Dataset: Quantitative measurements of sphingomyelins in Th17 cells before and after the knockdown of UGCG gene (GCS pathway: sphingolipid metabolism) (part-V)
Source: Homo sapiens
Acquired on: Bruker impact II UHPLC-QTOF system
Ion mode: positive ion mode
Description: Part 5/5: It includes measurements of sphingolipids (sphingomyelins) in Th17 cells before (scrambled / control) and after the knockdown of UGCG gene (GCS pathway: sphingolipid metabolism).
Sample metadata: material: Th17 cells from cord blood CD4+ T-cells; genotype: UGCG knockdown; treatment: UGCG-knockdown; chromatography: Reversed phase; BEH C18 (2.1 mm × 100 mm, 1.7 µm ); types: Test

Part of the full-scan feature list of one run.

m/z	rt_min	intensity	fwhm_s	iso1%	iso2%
447.341	0.04	7.0e3	5	-	-
1098.845	0.04	6.4e3	3	-	-
430.386	0.04	6.2e3	5	-	-
556.438	0.04	6.2e3	6	-	-
226.949	0.05	1.5e6	4	4	1
716.874	0.05	8.6e5	3	12	4
444.926	0.05	8.4e5	3	8	3
784.861	0.05	7.0e5	3	13	4
240.965	0.05	6.9e5	4	5	1
580.900	0.05	6.8e5	3	10	3
648.887	0.05	6.4e5	3	12	4
852.847	0.05	6.1e5	3	15	4
512.913	0.05	5.9e5	3	9	3
376.939	0.05	5.2e5	4	7	2
730.889	0.05	4.3e5	3	13	4
798.876	0.05	3.4e5	3	14	4
920.834	0.05	3.4e5	3	15	4
662.902	0.05	3.4e5	3	12	4
866.863	0.05	3.3e5	3	16	5
594.915	0.05	3.3e5	4	11	3
526.928	0.05	3.0e5	4	11	3
988.819	0.05	2.1e5	3	18	5
818.855	0.05	1.9e5	3	14	-
750.868	0.05	1.9e5	3	13	-
934.849	0.05	1.8e5	3	16	5
743.860	0.05	1.8e5	3	-	-
777.854	0.05	1.7e5	3	14	-
811.847	0.05	1.7e5	3	-	-
709.867	0.05	1.6e5	3	11	-
886.841	0.05	1.6e5	3	16	-
845.840	0.05	1.5e5	3	15	-
825.863	0.05	1.5e5	3	14	-
791.869	0.05	1.5e5	3	14	-
757.876	0.05	1.4e5	3	13	-
859.856	0.05	1.4e5	3	15	-
682.881	0.05	1.3e5	3	11	-
879.834	0.05	1.3e5	3	-	-
1056.803	0.05	1.3e5	3	18	-
893.849	0.05	1.3e5	3	-	-
675.873	0.05	1.3e5	3	11	-
812.892	0.05	1.3e5	3	15	5
1002.834	0.05	1.2e5	3	17	5
880.878	0.05	1.2e5	3	17	5
294.936	0.05	1.2e5	3	5	-
723.882	0.05	1.2e5	3	14	-
974.803	0.05	1.1e5	3	17	6
954.827	0.05	1.1e5	3	17	-
927.842	0.05	1.1e5	3	16	-
913.827	0.05	1.1e5	3	15	-
961.834	0.05	9.5e4	3	18	-
689.889	0.05	9.3e4	3	11	-
947.820	0.05	8.4e4	3	-	-
832.870	0.05	8.2e4	3	14	-
764.884	0.05	8.1e4	3	12	-
995.827	0.05	7.9e4	3	18	-
1022.812	0.05	7.8e4	2	19	-
1070.818	0.05	7.6e4	3	19	-
308.952	0.05	7.6e4	4	6	-
1029.819	0.05	7.1e4	2	18	-
900.857	0.05	7.1e4	3	16	23
981.812	0.05	6.8e4	3	20	-
1124.790	0.05	6.3e4	3	21	-
641.880	0.05	6.2e4	3	12	-
1042.788	0.05	6.0e4	3	-	-
872.826	0.05	6.0e4	3	-	-
785.363	0.05	5.8e4	3	-	-
819.356	0.05	5.8e4	3	9	-
948.864	0.05	5.8e4	3	18	-
1015.805	0.05	5.8e4	2	-	-
853.350	0.05	5.8e4	3	158	-
968.842	0.05	5.7e4	3	18	35
696.897	0.05	5.5e4	3	12	-
1063.812	0.05	5.4e4	2	20	-
751.370	0.05	5.3e4	3	47	-
655.895	0.05	5.1e4	3	13	-
812.349	0.05	5.0e4	3	-	-
887.343	0.05	4.7e4	3	-	-
1090.796	0.05	4.7e4	2	-	-
778.355	0.05	4.6e4	3	54	-
1036.827	0.05	4.6e4	3	19	38
744.362	0.05	4.6e4	3	-	-
826.364	0.05	4.5e4	3	11	-
1097.803	0.05	4.5e4	2	-	-
1049.797	0.05	4.4e4	2	-	-
921.336	0.05	4.4e4	3	117	-
717.376	0.05	4.4e4	3	-	-
846.342	0.05	4.4e4	3	-	-
860.358	0.05	4.3e4	3	-	-
1138.805	0.05	4.2e4	3	21	-
894.351	0.05	4.0e4	3	-	-
880.335	0.05	4.0e4	3	-	-
792.371	0.05	3.9e4	3	51	-
710.368	0.05	3.9e4	3	49	-
907.863	0.05	3.9e4	3	16	-
758.377	0.05	3.8e4	3	48	-
1016.848	0.05	3.7e4	3	-	-
940.812	0.05	3.7e4	3	-	-
928.344	0.05	3.7e4	3	-	-
955.329	0.05	3.7e4	3	-	-
1083.789	0.05	3.5e4	2	-	-
683.383	0.05	3.4e4	3	44	-
914.328	0.05	3.3e4	2	-	-
989.321	0.05	3.3e4	2	113	-
941.857	0.05	3.2e4	3	18	-
1131.799	0.05	3.1e4	2	-	-
962.337	0.05	3.1e4	3	-	-
724.384	0.05	3.1e4	3	53	-
676.375	0.05	3.1e4	3	43	-
1104.811	0.05	3.0e4	2	-	-
996.329	0.05	2.9e4	3	-	-
1192.777	0.05	2.9e4	2	-	-
1043.832	0.05	2.8e4	3	-	-
1110.772	0.05	2.8e4	3	-	-
948.321	0.05	2.7e4	2	-	-
1023.314	0.05	2.7e4	2	-	-
1009.842	0.05	2.7e4	3	21	-
833.372	0.05	2.6e4	3	-	-
799.379	0.05	2.6e4	3	-	-
1030.321	0.05	2.6e4	2	-	-
867.365	0.05	2.5e4	3	-	-
1117.784	0.05	2.5e4	2	-	-
901.359	0.05	2.5e4	3	-	-
765.385	0.05	2.5e4	3	-	-
1158.785	0.05	2.4e4	2	-	-
1165.791	0.05	2.4e4	2	-	-
1008.797	0.05	2.4e4	3	-	-
690.391	0.05	2.3e4	3	43	-
1057.306	0.05	2.3e4	2	102	-
737.354	0.05	2.3e4	3	48	-
982.314	0.05	2.3e4	2	60	-
935.351	0.05	2.3e4	3	132	-
1064.313	0.05	2.2e4	2	-	-
1084.832	0.05	2.1e4	3	-	-
731.392	0.05	2.1e4	3	-	-
969.344	0.05	2.1e4	3	-	-
614.894	0.05	2.1e4	3	-	-
1003.336	0.05	2.0e4	2	108	-
1206.792	0.05	1.9e4	2	-	-
1091.298	0.05	1.9e4	2	-	-
1077.827	0.05	1.9e4	3	-	-
1111.816	0.05	1.9e4	3	-	-
993.493	0.05	1.8e4	2	-	-
943.497	0.05	1.8e4	2	-	-
966.159	0.05	1.8e4	2	-	-
1016.306	0.05	1.8e4	2	-	-
1016.154	0.05	1.8e4	2	-	-
621.902	0.05	1.8e4	3	-	-
1098.305	0.05	1.7e4	2	-	-
948.169	0.05	1.7e4	2	-	-
1037.328	0.05	1.7e4	2	-	-
873.328	0.05	1.7e4	3	-	-
925.507	0.05	1.7e4	2	-	-
649.389	0.05	1.7e4	3	-	-
962.878	0.05	1.6e4	3	-	-
975.502	0.05	1.6e4	2	212	-
697.398	0.05	1.6e4	3	43	-
1050.298	0.05	1.5e4	2	-	-
840.380	0.05	1.5e4	3	-	-
301.138	0.05	1.5e4	6	-	-
1020.825	0.05	1.5e4	2	-	-
952.841	0.05	1.5e4	2	-	-
1172.799	0.05	1.5e4	2	-	-
874.373	0.05	1.4e4	3	-	-
1071.321	0.05	1.4e4	2	101	-
907.321	0.05	1.4e4	2	-	-
938.825	0.05	1.4e4	2	-	-
930.179	0.05	1.4e4	2	-	-
1076.782	0.05	1.3e4	2	-	-
271.185	0.05	1.3e4	4	-	-
656.397	0.05	1.3e4	3	51	-
908.366	0.05	1.3e4	3	-	-
898.173	0.05	1.3e4	2	-	-
1178.760	0.05	1.2e4	2	-	-
1145.814	0.05	1.2e4	2	-	-
942.359	0.05	1.2e4	3	-	-
1152.819	0.05	1.2e4	2	-	-
329.227	0.05	1.2e4	4	-	-
907.516	0.05	1.1e4	2	-	-
941.313	0.05	1.1e4	2	-	-
975.306	0.05	1.1e4	2	177	-
976.351	0.05	1.1e4	3	-	-
1050.841	0.05	1.0e4	3	-	-
943.831	0.05	1.0e4	2	-	-
884.854	0.05	1.0e4	2	-	-
957.512	0.05	9.9e3	2	-	-
1010.344	0.05	9.9e3	2	-	-
980.174	0.05	9.9e3	2	-	-
473.341	0.05	9.9e3	3	-	-
1030.860	0.05	9.6e3	3	-	-
517.367	0.05	9.3e3	3	-	-
1044.336	0.05	8.9e3	2	-	-
522.593	0.05	8.5e3	3	-	-
875.511	0.05	8.0e3	2	-	-
1009.298	0.05	7.9e3	2	-	-
561.393	0.05	7.9e3	3	-	-
870.838	0.05	7.8e3	2	-	-
313.318	0.05	7.6e3	6	-	-
1078.328	0.05	7.6e3	2	-	-
912.188	0.05	7.5e3	2	-	-
605.419	0.05	6.9e3	3	-	-
889.526	0.05	6.9e3	2	-	-
550.624	0.05	6.8e3	3	-	-
1118.828	0.05	6.6e3	2	-	-
1112.321	0.05	6.5e3	2	-	-
984.841	0.05	6.4e3	2	-	-
430.910	0.06	1.0e6	3	7	3
362.923	0.06	7.7e5	3	6	2
702.858	0.06	7.1e5	3	12	4
566.884	0.06	7.1e5	3	9	4
498.897	0.06	6.4e5	3	8	3
634.871	0.06	6.1e5	3	10	4
770.845	0.06	5.4e5	3	12	4
838.832	0.06	4.2e5	3	14	5
906.818	0.06	2.2e5	3	15	5
736.853	0.06	8.9e4	3	12	-
804.839	0.06	7.6e4	3	13	-
668.865	0.06	6.4e4	3	10	-
805.885	0.06	4.3e4	3	15	-
839.877	0.06	4.3e4	3	16	-
873.871	0.06	4.2e4	3	17	-
771.348	0.06	2.3e4	3	-	-
805.341	0.06	2.0e4	3	49	-
839.334	0.06	2.0e4	3	-	-
703.361	0.06	1.9e4	3	-	-
914.872	0.06	1.8e4	3	-	-
607.886	0.06	1.7e4	3	-	-
642.381	0.06	1.5e4	3	52	-
982.857	0.06	1.4e4	3	-	-
669.367	0.06	1.4e4	3	46	-
806.387	0.06	1.3e4	3	52	-
600.878	0.06	8.2e3	3	-	-
955.872	0.06	7.4e3	3	-	-
635.374	0.06	6.9e3	2	-	-
847.388	0.06	6.6e3	3	-	-
916.859	0.06	6.3e3	3	-	-
458.941	0.07	3.9e5	4	9	3
390.954	0.07	2.0e5	4	8	2
744.905	0.07	1.6e5	4	14	5
676.918	0.07	1.2e5	4	13	4
771.891	0.07	4.2e4	3	14	-
737.898	0.07	3.8e4	4	14	-
894.893	0.07	3.5e4	4	17	-
826.907	0.07	3.3e4	4	16	-
703.904	0.07	2.7e4	4	13	-
846.886	0.07	2.2e4	3	-	-
778.899	0.07	1.9e4	4	-	-
669.911	0.07	1.6e4	4	-	-
772.393	0.07	1.3e4	3	-	-
628.910	0.07	1.2e4	4	-	-
738.400	0.07	1.1e4	4	51	-
663.405	0.07	8.1e3	4	-	-
908.908	0.07	8.1e3	4	-	-
704.406	0.07	8.0e3	4	46	-
887.885	0.07	7.9e3	3	-	-
989.860	0.07	7.8e3	3	-	-
819.899	0.07	7.7e3	4	-	-
813.395	0.07	6.7e3	4	-	-
881.381	0.07	6.6e3	3	-	-
779.401	0.07	6.2e3	4	-	-
751.913	0.07	6.1e3	4	-	-
254.980	0.08	1.8e5	5	6	-
472.957	0.08	1.4e5	4	11	3
608.931	0.08	1.2e5	4	14	5
540.944	0.08	1.1e5	4	11	4
404.970	0.08	5.9e4	4	10	-
758.920	0.08	4.1e4	4	18	-
690.933	0.08	3.2e4	4	14	-
622.946	0.08	3.2e4	4	14	-
554.960	0.08	2.9e4	3	13	-
322.967	0.08	2.5e4	4	-	-
710.912	0.08	1.3e4	4	-	-
772.936	0.08	9.8e3	4	-	-
840.923	0.08	8.0e3	4	-	-
704.949	0.08	7.2e3	4	-	-
635.917	0.08	6.8e3	4	-	-
636.962	0.08	6.7e3	4	-	-
486.973	0.09	3.3e4	3	11	-
268.996	0.09	2.4e4	3	-	-
418.986	0.09	1.2e4	5	-	-
336.983	0.09	6.6e3	5	-	-
239.103	0.68	7.8e3	8	11	14
286.210	0.69	1.1e4	6	15	-
569.429	0.69	6.4e3	3	36	11
243.110	0.70	8.2e3	8	19	-
225.099	0.71	1.0e4	137	17	-
276.193	0.82	1.0e4	9	20	-
332.159	0.84	8.3e3	7	26	10
284.896	0.89	7.2e3	7	8	-
245.125	1.11	9.7e3	135	-	-
423.022	2.15	2.3e4	5	21	53
433.354	2.26	3.3e4	4	25	44
248.140	2.27	7.4e3	5	16	43
313.318	2.30	1.3e4	19	23	4
326.206	2.51	2.3e4	18	22	10
304.296	2.51	2.1e4	5	26	5
310.232	2.52	2.4e4	17	20	3
597.476	2.53	6.6e3	11	38	-
288.250	2.54	2.8e4	19	-	-
313.318	2.54	6.7e3	10	23	-
565.350	2.59	6.2e3	6	60	-
256.297	2.64	8.1e4	9	19	2
382.104	2.68	1.7e4	13	23	47
279.156	2.68	2.0e4	13	21	-
301.138	2.69	2.5e4	13	18	-
317.112	2.69	1.8e4	13	-	-
371.237	2.71	1.1e4	9	22	-
387.211	2.72	9.6e3	9	21	-
242.281	2.73	1.6e4	8	20	2
288.250	2.73	1.4e4	7	18	-
310.232	2.73	1.1e4	8	18	-
326.206	2.74	1.1e4	8	18	11
576.406	2.74	6.4e3	8	31	10
256.297	2.79	2.9e4	7	21	-
258.276	2.83	6.0e3	6	23	-
854.577	2.88	6.5e3	5	54	16
810.551	2.89	1.1e4	6	43	16
766.525	2.90	1.5e4	6	45	12
332.328	2.91	1.0e5	5	26	3
722.499	2.91	1.9e4	6	44	12
678.473	2.93	2.2e4	6	39	9
634.447	2.95	2.1e4	6	41	11
590.421	2.96	1.9e4	6	37	9
546.395	2.98	1.8e4	6	32	7
504.319	3.00	3.5e4	4	34	7
502.369	3.00	1.2e4	6	31	-
487.293	3.00	1.0e4	4	30	-
563.204	3.00	8.8e3	4	33	18
287.218	3.00	7.7e3	5	20	-
590.240	3.00	6.4e3	4	33	48
458.343	3.02	7.2e3	6	32	6
326.374	3.03	2.6e5	5	22	3
284.328	3.06	9.1e3	5	20	-
311.291	3.07	6.9e3	7	21	-
386.209	3.08	7.3e3	5	-	-
371.360	3.09	1.8e4	4	23	4
569.495	3.09	1.5e4	5	36	9
688.515	3.10	7.8e3	6	39	10
644.490	3.11	1.0e4	6	37	10
357.344	3.11	8.7e3	4	22	-
600.463	3.13	1.5e4	6	32	8
368.216	3.13	1.1e4	9	-	-
556.437	3.15	2.1e4	8	30	7
382.235	3.16	6.3e3	4	30	-
512.412	3.16	2.4e4	6	30	6
402.354	3.18	1.0e4	5	29	-
321.203	3.18	6.6e3	4	20	-
468.386	3.19	2.5e4	6	30	5
496.336	3.21	3.6e4	5	30	5
424.360	3.21	2.4e4	5	26	-
702.531	3.21	7.1e3	9	40	13
658.505	3.22	1.2e4	7	37	9
363.307	3.23	1.3e4	6	24	6
380.333	3.23	1.3e4	5	27	10
360.359	3.24	4.4e4	4	29	5
614.479	3.25	1.6e4	7	36	9
522.351	3.26	8.3e3	5	28	-
454.289	3.26	6.0e3	4	30	10
570.453	3.27	2.4e4	6	32	9
319.281	3.27	1.5e4	6	25	-
526.427	3.29	2.6e4	7	32	7
275.255	3.29	1.3e4	5	21	-
695.387	3.29	1.1e4	4	42	20
482.401	3.32	2.6e4	7	31	6
666.429	3.33	9.3e3	5	38	11
438.375	3.34	2.3e4	7	29	5
394.349	3.37	1.1e4	7	23	4
377.323	3.38	9.0e3	7	24	5
482.357	3.39	9.8e3	4	33	5
438.294	3.42	1.1e4	4	22	-
408.195	3.45	7.2e4	6	25	49
412.263	3.45	1.2e4	6	26	9
346.274	3.46	1.1e6	5	24	5
328.263	3.46	1.1e6	4	24	5
368.256	3.46	6.5e5	6	25	5
286.216	3.46	2.3e5	5	20	4
304.227	3.46	1.8e5	5	21	5
713.524	3.46	1.3e5	5	51	18
230.209	3.46	1.7e4	4	15	-
739.520	3.46	1.5e4	5	52	34
755.494	3.46	9.2e3	6	53	30
384.229	3.47	2.5e5	8	25	13
650.434	3.47	2.4e4	6	34	10
716.536	3.49	7.6e3	6	38	-
371.098	3.51	1.2e4	5	36	20
672.521	3.52	8.3e3	5	40	12
628.495	3.55	1.1e4	5	35	9
584.469	3.57	1.3e4	5	32	7
430.385	3.58	9.0e3	5	30	6
540.443	3.60	1.6e4	5	33	7
524.367	3.63	2.0e4	4	32	7
496.417	3.63	1.6e4	6	29	7
256.260	3.66	2.1e4	5	21	-
371.098	3.66	7.8e3	4	33	22
272.255	3.66	6.8e3	5	23	-
452.391	3.66	1.5e4	5	25	5
678.466	3.68	8.1e3	6	40	-
482.320	3.70	1.7e4	4	26	8
408.364	3.71	9.4e3	5	25	6
391.338	3.71	6.5e3	5	26	7
369.237	3.72	1.1e4	5	23	15
